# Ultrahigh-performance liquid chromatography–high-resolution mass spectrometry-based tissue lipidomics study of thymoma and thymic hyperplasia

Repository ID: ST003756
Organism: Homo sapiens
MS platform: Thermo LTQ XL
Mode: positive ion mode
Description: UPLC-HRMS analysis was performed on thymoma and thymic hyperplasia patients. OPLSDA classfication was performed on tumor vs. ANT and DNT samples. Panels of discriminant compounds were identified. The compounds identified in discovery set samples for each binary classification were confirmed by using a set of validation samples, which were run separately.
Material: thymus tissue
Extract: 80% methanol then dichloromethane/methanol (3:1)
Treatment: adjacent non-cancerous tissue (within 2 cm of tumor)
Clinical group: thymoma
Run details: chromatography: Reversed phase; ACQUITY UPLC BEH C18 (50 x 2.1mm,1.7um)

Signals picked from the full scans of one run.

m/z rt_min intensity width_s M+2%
615.572 14.17 2.1e3 12 -
344.227 14.17 1.7e3 17 -
837.990 14.17 1.4e3 7 -
416.372 14.19 7.0e3 48 -
176.091 14.19 1.8e3 7 -
980.276 14.19 1.5e3 10 -
798.680 14.21 1.6e3 8 -
794.559 14.22 3.3e3 15 -
444.403 14.22 2.1e3 25 -
284.294 14.22 2.1e3 47 -
834.241 14.22 1.7e3 9 -
635.624 14.22 1.5e3 10 -
190.107 14.24 1.7e3 9 -
355.039 14.24 1.6e3 17 -
492.402 14.26 3.8e3 10 -
702.245 14.26 2.9e3 10 -
393.289 14.26 2.4e3 26 -
356.939 14.26 2.3e3 11 -
726.284 14.26 1.9e3 11 -
503.317 14.26 1.8e3 17 -
196.671 14.26 1.5e3 11 -
160.096 14.26 1.4e3 11 -
196.749 14.28 7.1e3 47 -
368.424 14.28 2.9e3 62 -
429.363 14.28 2.7e3 40 -
922.285 14.28 2.6e3 12 -
727.626 14.28 2.5e3 18 -
630.589 14.28 1.5e3 9 -
495.567 14.29 4.0e3 22 -
438.347 14.29 3.0e3 44 -
615.599 14.29 1.9e3 20 -
658.586 14.29 1.8e3 14 -
701.250 14.31 5.9e3 26 -
848.695 14.31 2.5e3 81 -
218.060 14.31 2.0e3 11 -
129.065 14.31 1.7e3 12 -
384.337 14.31 1.6e3 23 -
298.346 14.31 1.5e3 10 -
315.451 14.31 1.5e3 43 -
518.913 14.31 1.5e3 16 -
682.361 14.33 1.6e3 10 -
471.422 14.35 2.6e3 42 -
659.522 14.35 2.2e3 33 -
142.086 14.35 2.1e3 5 -
209.096 14.35 1.4e3 6 -
198.641 14.37 4.7e3 31 -
489.396 14.37 2.4e3 66 -
273.253 14.37 1.6e3 9 -
794.649 14.38 1.6e3 8 -
1194.813 14.38 1.6e3 14 -
186.112 14.38 1.6e3 23 -
614.595 14.40 4.6e3 23 -
654.564 14.40 4.5e3 61 -
794.549 14.40 2.6e3 24 -
198.644 14.42 4.8e3 16 -
922.287 14.42 3.6e3 5 55
658.523 14.42 2.7e3 39 -
275.211 14.42 2.4e3 10 -
167.081 14.42 2.3e3 20 -
380.336 14.42 2.3e3 10 -
406.916 14.42 2.2e3 17 -
279.093 14.42 2.2e3 9 -
170.066 14.42 1.7e3 29 -
212.139 14.42 1.6e3 22 -
780.668 14.44 6.9e3 27 -
686.553 14.44 4.7e3 36 -
752.637 14.44 4.7e3 74 -
336.007 14.44 3.6e3 55 -
149.128 14.44 2.0e3 25 -
836.693 14.44 1.5e3 13 -
818.689 14.44 1.5e3 8 -
156.102 14.44 1.4e3 12 -
265.008 14.46 5.5e3 89 -
273.493 14.46 5.0e3 27 -
425.360 14.46 4.8e3 29 -
738.621 14.46 3.1e3 42 -
261.065 14.46 3.0e3 20 -
444.403 14.46 2.4e3 28 -
178.158 14.46 2.3e3 20 -
606.590 14.46 2.2e3 28 -
267.065 14.46 2.1e3 29 -
810.678 14.46 2.0e3 15 -
736.605 14.46 1.9e3 22 -
503.317 14.46 1.6e3 22 -
705.586 14.46 1.5e3 9 -
102.122 14.46 1.4e3 12 -
806.684 14.47 4.2e3 25 -
655.568 14.47 2.6e3 68 -
160.096 14.47 2.3e3 10 -
169.097 14.47 2.1e3 17 -
344.227 14.47 2.1e3 27 -
257.175 14.47 1.4e3 6 -
102.125 14.49 6.5e3 11 -
702.249 14.49 2.8e3 14 -
808.663 14.49 2.2e3 49 -
632.606 14.51 6.2e3 32 -
281.117 14.51 2.1e3 26 -
680.579 14.51 1.9e3 22 -
684.611 14.51 1.5e3 5 -
545.458 14.53 6.9e3 47 -
194.060 14.53 5.3e3 68 -
638.653 14.53 3.9e3 31 -
618.281 14.53 2.3e3 44 -
685.201 14.53 1.8e3 15 -
209.023 14.53 1.8e3 24 -
241.518 14.53 1.7e3 44 -
964.779 14.53 1.6e3 13 -
132.065 14.55 3.3e3 3 -
144.138 14.55 1.8e3 26 -
294.206 14.55 1.6e3 6 -
742.616 14.55 1.6e3 12 -
794.650 14.55 1.6e3 8 -
120.044 14.56 3.3e3 17 -
128.081 14.56 2.5e3 22 -
710.591 14.56 1.9e3 29 -
181.101 14.56 1.7e3 14 -
750.619 14.56 1.7e3 4 -
849.698 14.56 1.3e3 8 -
658.621 14.58 6.1e3 30 -
431.382 14.58 3.2e3 36 -
593.595 14.58 2.8e3 39 -
807.687 14.58 2.5e3 22 -
633.609 14.58 2.4e3 31 -
198.651 14.58 2.2e3 9 -
614.533 14.58 1.9e3 22 -
688.669 14.58 1.7e3 38 -
551.629 14.60 5.8e3 43 -
778.652 14.60 3.2e3 65 -
519.459 14.60 1.8e3 20 -
708.610 14.60 1.6e3 11 -
1020.334 14.62 1.9e3 12 -
798.679 14.62 1.7e3 9 -
711.520 14.62 1.7e3 8 -
628.585 14.62 1.5e3 14 -
584.559 14.62 1.4e3 17 -
634.622 14.64 4.1e3 32 -
355.039 14.64 1.6e3 12 -
518.454 14.65 5.7e3 50 -
142.086 14.65 2.9e3 37 -
980.277 14.65 2.0e3 15 -
779.655 14.65 1.9e3 13 -
159.112 14.65 1.7e3 12 -
196.827 14.65 1.5e3 18 -
145.097 14.65 1.4e3 5 -
178.037 14.67 4.8e3 25 -
737.543 14.67 4.4e3 34 -
121.120 14.67 3.4e3 5 -
662.643 14.67 2.3e3 51 -
611.542 14.67 2.2e3 14 -
237.096 14.67 2.2e3 15 -
237.086 14.67 2.1e3 9 -
275.117 14.67 2.1e3 37 -
822.716 14.67 1.7e3 9 -
298.346 14.67 1.6e3 12 -
1021.333 14.67 1.5e3 10 -
782.647 14.69 3.2e3 56 -
753.641 14.69 3.2e3 64 -
612.590 14.69 3.1e3 55 -
177.030 14.69 1.8e3 38 -
624.553 14.69 1.7e3 9 -
196.667 14.69 1.6e3 29 -
150.112 14.71 4.6e3 31 -
836.694 14.71 2.5e3 14 -
765.577 14.71 2.3e3 17 -
696.575 14.71 2.2e3 42 -
781.636 14.71 2.1e3 26 -
610.574 14.71 1.8e3 5 -
465.374 14.71 1.5e3 28 -
130.049 14.71 1.4e3 11 -
740.637 14.73 5.5e3 57 -
272.937 14.73 3.9e3 52 -
540.532 14.73 2.8e3 91 -
796.688 14.73 2.1e3 25 -
628.372 14.73 1.9e3 14 -
235.180 14.73 1.9e3 11 -
284.294 14.73 1.8e3 19 -
739.625 14.73 1.4e3 5 -
671.598 14.73 1.4e3 8 -
294.206 14.73 1.3e3 9 -
832.237 14.74 6.9e3 12 62
793.671 14.74 4.8e3 28 -
393.290 14.74 2.8e3 31 -
733.614 14.74 2.6e3 27 -
538.517 14.74 1.9e3 27 -
658.524 14.74 1.6e3 4 -
771.608 14.74 1.3e3 12 -
673.537 14.76 6.7e3 41 -
389.396 14.76 2.7e3 27 -
850.710 14.76 2.7e3 60 -
197.153 14.76 2.7e3 190 -
736.605 14.76 2.6e3 12 -
582.591 14.76 1.7e3 14 -
821.702 14.78 5.9e3 25 -
767.656 14.78 5.7e3 24 -
198.643 14.78 4.1e3 19 -
642.564 14.78 3.3e3 13 -
641.625 14.78 2.6e3 65 -
818.684 14.78 2.5e3 21 -
138.091 14.78 2.4e3 58 -
668.580 14.78 2.4e3 44 -
966.029 14.78 2.3e3 4 -
722.626 14.78 1.8e3 13 -
608.595 14.80 3.0e3 65 -
601.521 14.80 2.9e3 62 -
684.574 14.80 2.2e3 31 -
132.112 14.80 2.1e3 9 -
224.956 14.80 1.9e3 14 -
204.123 14.80 1.4e3 10 -
620.528 14.81 3.6e3 23 -
125.985 14.81 2.8e3 27 -
307.054 14.81 2.8e3 88 -
669.619 14.81 2.6e3 34 -
595.583 14.81 2.4e3 37 -
592.564 14.81 2.3e3 42 -
765.642 14.81 2.2e3 7 -
461.271 14.81 2.2e3 24 -
127.122 14.81 2.1e3 18 -
491.427 14.81 1.8e3 9 -
756.632 14.81 1.7e3 10 -
781.671 14.83 3.5e3 75 -
664.454 14.83 3.2e3 42 -
667.506 14.83 3.0e3 31 -
798.679 14.83 2.5e3 22 -
684.646 14.83 1.9e3 11 -
128.081 14.83 1.9e3 11 -
222.063 14.83 1.8e3 23 -
820.663 14.83 1.7e3 7 -
546.398 14.83 1.5e3 7 -
780.631 14.85 4.4e3 36 -
178.037 14.85 4.1e3 10 -
764.571 14.85 3.3e3 28 -
580.564 14.85 2.9e3 37 -
654.330 14.85 1.6e3 12 -
170.066 14.87 2.1e3 17 -
587.540 14.87 2.1e3 12 -
823.682 14.87 1.8e3 6 -
826.710 14.87 1.8e3 31 -
426.997 14.87 1.5e3 6 -
490.423 14.89 3.6e3 43 -
997.307 14.89 2.9e3 10 -
160.133 14.89 2.2e3 18 -
336.310 14.89 2.0e3 22 -
634.622 14.89 1.8e3 15 -
608.560 14.89 1.3e3 7 -
663.451 14.90 6.4e3 27 -
736.540 14.90 5.8e3 49 -
726.621 14.90 4.5e3 70 -
312.016 14.90 4.0e3 77 -
191.085 14.90 3.4e3 115 -
822.679 14.90 2.0e3 45 -
582.544 14.90 1.8e3 13 -
699.594 14.90 1.5e3 6 -
1142.270 14.90 1.3e3 6 -
666.601 14.92 6.3e3 45 -
273.493 14.92 4.9e3 20 -
687.554 14.92 3.2e3 54 -
616.575 14.92 2.3e3 21 -
142.049 14.92 2.0e3 20 -
848.268 14.92 2.0e3 12 -
190.107 14.92 1.7e3 6 -
996.305 14.94 3.1e3 13 -
810.679 14.94 2.9e3 54 -
114.054 14.94 2.7e3 13 -
124.058 14.94 2.7e3 57 -
652.584 14.94 2.5e3 14 -
765.576 14.94 2.3e3 4 -
157.133 14.94 2.3e3 46 -
582.580 14.94 2.2e3 16 -
744.668 14.94 1.9e3 11 -
569.567 14.96 4.9e3 20 -
724.606 14.96 3.5e3 36 -
686.617 14.96 3.2e3 26 -
764.637 14.96 3.2e3 61 -
429.346 14.96 2.8e3 10 -
626.533 14.96 2.7e3 45 -
784.663 14.96 2.7e3 19 -
790.557 14.96 2.5e3 33 -
584.560 14.96 2.4e3 16 -
905.760 14.96 2.3e3 15 -
966.024 14.96 2.2e3 10 -
770.647 14.96 2.2e3 18 -
284.330 14.96 2.1e3 15 -
286.237 14.96 2.1e3 30 -
241.509 14.96 1.9e3 10 -
662.570 14.96 1.8e3 8 -
572.523 14.96 1.8e3 13 -
610.538 14.97 4.2e3 21 -
698.590 14.97 3.4e3 43 -
712.606 14.97 3.2e3 26 -
584.522 14.97 2.9e3 22 -
391.274 14.97 2.5e3 63 -
600.554 14.97 2.4e3 67 -
658.587 14.97 2.4e3 21 -
127.086 14.97 2.1e3 17 -
209.023 14.97 2.0e3 13 -
566.549 14.99 3.7e3 35 -
117.101 14.99 3.3e3 90 -
824.694 14.99 2.7e3 56 -
957.791 14.99 2.5e3 17 -
676.548 14.99 2.5e3 43 -
198.651 14.99 2.4e3 19 -
808.662 14.99 2.2e3 14 -
340.924 14.99 2.1e3 5 -
556.527 14.99 1.8e3 10 -
794.587 15.01 3.2e3 7 -
701.258 15.01 2.8e3 10 -
167.081 15.01 2.1e3 10 -
275.117 15.01 2.1e3 16 -
704.798 15.01 2.0e3 4 -
880.757 15.01 1.7e3 14 -
352.232 15.01 1.4e3 14 -
196.754 15.03 7.3e3 16 -
668.616 15.03 5.3e3 26 -
598.538 15.03 2.9e3 62 -
227.164 15.03 2.8e3 52 -
920.752 15.03 2.7e3 49 -
115.086 15.03 2.7e3 114 -
692.652 15.03 2.3e3 41 -
538.517 15.03 2.2e3 21 -
492.403 15.03 2.2e3 28 -
202.143 15.03 1.8e3 12 -
129.065 15.03 1.8e3 27 -
790.652 15.03 1.7e3 7 -
682.595 15.04 7.3e3 46 -
808.699 15.04 5.3e3 43 -
639.573 15.04 3.9e3 52 -
755.656 15.04 3.7e3 16 -
664.585 15.04 2.8e3 59 -
956.788 15.04 2.8e3 32 -
610.622 15.04 2.8e3 73 -
838.710 15.04 2.1e3 20 -
284.206 15.04 1.7e3 19 -
355.038 15.04 1.5e3 8 -
626.634 15.04 1.4e3 8 -
754.653 15.06 4.5e3 70 -
636.553 15.06 3.5e3 32 -
802.298 15.06 3.4e3 21 -
143.081 15.06 2.8e3 33 -
174.112 15.06 2.7e3 126 -
623.614 15.06 2.6e3 56 -
260.221 15.06 2.3e3 18 -
160.096 15.06 2.2e3 23 -
750.622 15.06 1.8e3 11 -
636.626 15.06 1.5e3 10 -
155.117 15.06 1.5e3 11 -
643.632 15.08 6.8e3 63 -
801.302 15.08 4.4e3 14 33
627.573 15.08 2.3e3 12 -
818.684 15.08 2.3e3 19 -
928.756 15.08 2.2e3 24 -
626.230 15.08 1.7e3 10 -
209.096 15.08 1.7e3 18 -
489.396 15.08 1.7e3 10 -
739.625 15.08 1.5e3 16 -
670.596 15.10 4.0e3 47 -
976.814 15.10 3.1e3 49 -
298.346 15.10 2.1e3 8 -
279.093 15.10 2.0e3 19 -
612.553 15.12 6.5e3 53 -
782.684 15.12 3.7e3 51 -
708.610 15.12 3.7e3 16 -
197.128 15.12 2.2e3 34 -
482.950 15.12 2.0e3 13 -
204.122 15.12 1.9e3 12 -
629.552 15.13 4.4e3 65 -
198.652 15.13 3.5e3 19 -
702.573 15.13 3.2e3 46 -
287.073 15.13 2.9e3 114 -
684.647 15.13 2.4e3 45 -
656.616 15.13 2.0e3 24 -
406.327 15.13 1.7e3 10 -
747.629 15.15 5.1e3 20 -
586.538 15.15 4.3e3 55 -
138.091 15.15 2.6e3 10 -
938.778 15.15 2.2e3 5 -
279.151 15.15 1.8e3 5 -
567.551 15.15 1.7e3 12 -
241.506 15.15 1.6e3 10 -
503.317 15.15 1.5e3 12 -
948.783 15.17 5.0e3 30 -
189.086 15.17 2.3e3 47 -
186.112 15.17 2.1e3 18 -
315.436 15.17 1.9e3 9 -
496.338 15.17 1.5e3 10 -
624.233 15.19 5.1e3 44 -
618.251 15.19 2.5e3 11 -
697.614 15.19 2.4e3 16 -
835.719 15.19 2.4e3 39 -
836.695 15.19 1.8e3 9 -
384.337 15.19 1.3e3 6 -
613.557 15.20 2.5e3 52 -
758.219 15.20 2.4e3 40 -
344.227 15.20 2.0e3 12 -
851.714 15.20 2.0e3 7 -
196.750 15.22 7.2e3 39 -
701.568 15.22 7.1e3 30 -
626.569 15.22 3.5e3 46 -
951.803 15.22 3.3e3 36 -
974.797 15.22 3.2e3 17 -
671.598 15.22 2.9e3 14 -
